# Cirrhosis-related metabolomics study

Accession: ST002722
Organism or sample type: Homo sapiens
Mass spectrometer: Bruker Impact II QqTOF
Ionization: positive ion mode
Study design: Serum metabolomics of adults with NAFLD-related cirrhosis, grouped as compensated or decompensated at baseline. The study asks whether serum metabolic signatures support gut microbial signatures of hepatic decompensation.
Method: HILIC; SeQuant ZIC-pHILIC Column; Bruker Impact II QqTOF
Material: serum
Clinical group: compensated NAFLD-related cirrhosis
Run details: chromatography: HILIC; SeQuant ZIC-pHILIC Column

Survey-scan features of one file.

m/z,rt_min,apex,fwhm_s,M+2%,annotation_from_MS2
201.112,2.69,7.4e3,15,-,C10H17O4+
157.086,2.69,4.7e3,18,-,C8H13O3+
195.087,2.69,4.4e3,15,-,
295.176,2.69,3.9e3,12,-,
422.240,2.69,3.6e3,12,-,
139.075,2.69,3.1e3,21,-,
665.246,2.69,3.0e3,29,-,
211.143,2.69,2.6e3,15,-,
474.293,2.69,2.4e3,12,-,
300.203,2.74,8.1e3,15,-,C12H26O7 [M+NH4]+
283.175,2.74,6.6e3,15,-,
386.241,2.74,3.4e3,15,-,
342.213,2.74,3.3e3,12,-,
430.265,2.74,3.2e3,15,-,
243.124,2.74,3.0e3,15,-,
242.175,2.74,2.8e3,12,-,
361.225,2.74,2.6e3,24,-,C18H33O7+
143.070,2.74,2.5e3,15,-,
139.112,2.74,2.5e3,15,-,
226.180,2.79,6.3e3,12,-,
244.191,2.79,6.2e3,12,-,C13H26NO3+
377.233,2.79,2.9e3,26,-,
396.275,2.79,2.6e3,12,-,
239.149,2.83,2.4e4,15,-,
205.107,2.83,8.8e3,9,-,C9H17O5+
169.086,2.83,5.0e3,26,-,C9H13O3+
173.081,2.83,4.8e3,18,-,
256.176,2.83,4.7e3,15,-,C10H22O6 [M+NH4]+
151.076,2.83,3.9e3,21,-,
123.081,2.83,2.5e3,21,-,
187.096,2.89,1.8e4,18,-,
185.117,2.89,3.9e3,21,-,
375.216,2.89,2.8e3,21,-,
165.112,2.93,8.3e3,15,-,
353.232,2.93,5.8e3,23,-,
335.222,2.93,5.4e3,26,-,
273.170,2.93,4.2e3,15,-,
331.130,2.93,2.4e3,18,-,
195.123,2.98,1.0e5,15,2,
212.150,2.98,5.0e3,15,-,
133.086,2.98,4.4e3,15,-,
89.060,2.98,4.1e3,15,-,
351.217,3.03,1.4e4,20,-,C20H31O5+
184.133,3.03,6.7e3,12,-,
388.270,3.03,5.7e3,20,-,
202.144,3.03,5.5e3,18,-,C10H20NO3+
301.119,3.03,5.0e3,21,-,
369.228,3.03,4.8e3,18,-,C20H33O6+
333.207,3.03,3.2e3,23,-,
114.092,3.08,3.3e4,15,-,
315.196,3.08,7.2e3,20,-,
171.101,3.13,5.0e3,56,-,
500.322,3.13,3.2e3,23,-,
144.102,3.13,3.0e3,18,-,
871.464,3.23,5.0e3,44,-,
271.243,3.23,3.9e3,23,-,
153.091,3.23,3.8e3,29,-,
151.096,3.37,5.4e4,15,-,
168.123,3.37,5.7e3,15,-,
185.128,3.42,6.7e4,18,-,
333.145,3.42,4.0e4,27,3,C17H21N2O5+
768.372,3.42,1.7e4,24,17,
89.060,3.42,6.1e3,15,-,
126.091,3.42,6.0e3,15,-,
133.086,3.42,2.6e3,12,-,
767.388,3.47,3.7e3,39,-,
100.076,3.57,5.3e4,12,-,
238.090,3.57,3.9e4,27,5,C12H16NO2S+
583.256,3.57,1.4e4,59,11,
673.317,3.57,6.8e3,24,25,
581.241,3.57,6.4e3,65,-,
743.387,3.57,2.4e3,50,-,
435.252,3.87,3.6e3,48,-,
114.066,3.92,3.8e3,71,-,
203.127,3.97,4.2e3,15,-,
164.074,3.97,2.9e3,12,-,
582.246,4.02,4.8e3,65,-,
748.326,4.02,2.7e3,63,-,
181.072,4.07,6.6e4,18,-,C7H9N4O2+
615.314,4.07,5.5e3,15,-,
118.087,4.07,5.1e3,21,-,C5H12NO2+
591.316,4.07,4.3e3,18,-,
617.331,4.07,2.7e3,15,-,
639.317,4.07,2.5e3,15,-,
199.096,4.12,2.7e3,24,-,
751.328,4.12,2.5e3,71,-,
794.557,4.12,2.4e3,60,-,
745.520,4.17,2.7e3,107,-,
780.546,4.17,2.5e3,71,-,
768.739,4.17,2.5e3,51,-,
134.060,4.22,1.8e4,21,-,
214.144,4.22,3.9e3,15,-,
526.265,4.22,3.7e3,21,-,
258.150,4.22,3.1e3,15,-,
155.081,4.26,1.9e4,21,-,
232.155,4.26,1.2e4,42,-,
128.071,4.26,9.0e3,21,-,
782.561,4.26,4.2e3,30,-,
450.322,4.26,3.9e3,21,-,
452.278,4.26,3.5e3,48,-,
151.087,4.26,3.5e3,21,-,
428.278,4.26,2.8e3,48,-,
797.957,4.26,2.6e3,48,-,
109.076,4.26,2.6e3,24,-,
803.560,4.26,2.5e3,77,-,
777.346,4.26,2.4e3,45,-,
784.579,4.26,2.4e3,18,-,
758.570,4.31,8.4e3,18,-,PC 34:2; C42H80NO8P [M+H]+
237.133,4.31,3.9e3,18,-,
760.582,4.31,3.6e3,15,-,
774.541,4.31,3.0e3,83,-,
786.598,4.31,3.0e3,21,-,
783.350,4.31,2.6e3,63,-,
789.351,4.31,2.6e3,48,-,
829.980,4.31,2.4e3,48,-,
703.576,4.36,5.9e3,12,-,
524.372,4.42,3.1e5,18,5,
522.356,4.42,1.3e5,21,-,
544.341,4.42,1.4e4,15,-,C26H52NNaO7P+
480.347,4.42,1.1e4,15,-,C24H51NO6P+
546.356,4.42,9.1e3,18,-,
520.341,4.47,4.3e4,21,-,LPC 18:2; C26H50NO7P [M+H]+
510.356,4.47,1.8e4,18,-,
975.676,4.47,3.6e3,18,-,
496.341,4.52,8.4e5,26,4,
991.674,4.52,1.3e5,24,17,C48H101N2O14P2+
989.659,4.52,5.9e3,24,-,
508.377,4.52,5.8e3,29,-,
494.325,4.56,1.2e4,44,-,
482.326,4.56,7.2e3,41,-,
977.667,4.61,3.4e3,29,-,
123.055,4.66,4.2e3,20,-,
963.642,4.71,2.7e3,23,-,
906.584,4.81,3.2e3,56,-,
583.255,4.85,1.0e4,44,9,
203.091,4.85,4.8e3,23,-,
642.153,4.85,3.1e3,38,68,
189.112,4.90,8.8e3,35,-,
171.101,4.90,6.6e3,32,-,
206.139,4.90,4.0e3,41,-,
185.080,4.90,3.9e3,23,-,
153.066,4.95,4.9e3,62,-,
223.117,4.95,3.9e3,20,-,
930.585,5.00,3.4e3,53,-,
539.113,5.10,3.8e3,35,46,
173.117,5.10,3.5e3,29,-,
253.129,5.15,3.1e3,15,-,
526.264,5.15,2.8e3,29,-,
155.106,5.30,4.8e3,27,-,
180.066,5.30,2.5e3,18,-,
945.655,5.34,5.9e3,21,24,
777.540,5.34,2.6e3,41,-,
450.323,5.39,5.5e3,24,-,
319.130,5.39,3.7e3,18,-,
796.449,5.39,3.3e3,24,-,
243.134,5.44,1.2e4,15,-,C11H19N2O4+
301.119,5.44,3.7e3,21,-,
758.569,5.49,8.4e3,18,-,C42H80NO8P [M+H]+
209.101,5.49,4.3e3,12,-,
782.564,5.49,3.8e3,27,-,
760.580,5.49,3.3e3,21,-,
786.602,5.49,3.3e3,18,-,
784.580,5.49,3.1e3,21,-,
806.562,5.49,2.9e3,38,-,
675.542,5.54,4.5e3,12,-,SM 32:1;O2; C37H75N2O6P [M+H]+
701.559,5.54,4.0e3,9,-,
850.592,5.54,2.7e3,35,-,
991.673,5.64,2.6e5,15,17,C48H101N2O14P2+
524.372,5.64,1.9e5,95,-,C26H55NO7P+
522.356,5.64,8.5e4,79,-,
989.660,5.64,1.4e4,12,-,
544.341,5.64,7.6e3,54,-,
1003.700,5.64,6.4e3,18,-,
480.346,5.64,6.2e3,89,-,C24H51NO6P+
546.356,5.64,5.2e3,79,-,
496.341,5.69,9.9e5,70,4,C24H51NO7P+
520.341,5.69,3.7e4,70,-,LPC 18:2; C26H50NO7P [M+H]+
468.310,5.69,2.5e4,44,6,C22H47NO7P+
482.325,5.69,1.8e4,47,7,
494.325,5.69,1.6e4,68,-,
510.357,5.69,1.4e4,89,-,
963.644,5.69,1.4e4,15,-,
977.668,5.69,1.3e4,21,-,
508.377,5.69,7.4e3,95,-,
961.652,5.69,5.9e3,12,-,
466.323,5.69,4.1e3,15,-,
454.293,5.74,1.1e4,35,-,LPE 16:0; C21H44NO7P [M+H]+
483.364,5.74,5.8e3,92,-,
536.336,5.74,4.3e3,29,-,
438.299,5.74,3.7e3,12,-,C21H44NO6P [M+H]+
949.629,5.74,3.2e3,18,-,
932.597,5.79,4.7e3,56,-,
512.337,5.79,3.3e3,35,-,
954.585,5.79,2.6e3,48,-,
526.378,5.84,1.2e4,95,-,
906.584,5.84,6.7e3,59,18,
934.616,5.84,3.2e3,65,20,
956.598,5.84,2.4e3,32,-,
930.584,5.88,7.0e3,45,-,
452.278,5.98,6.7e3,83,-,
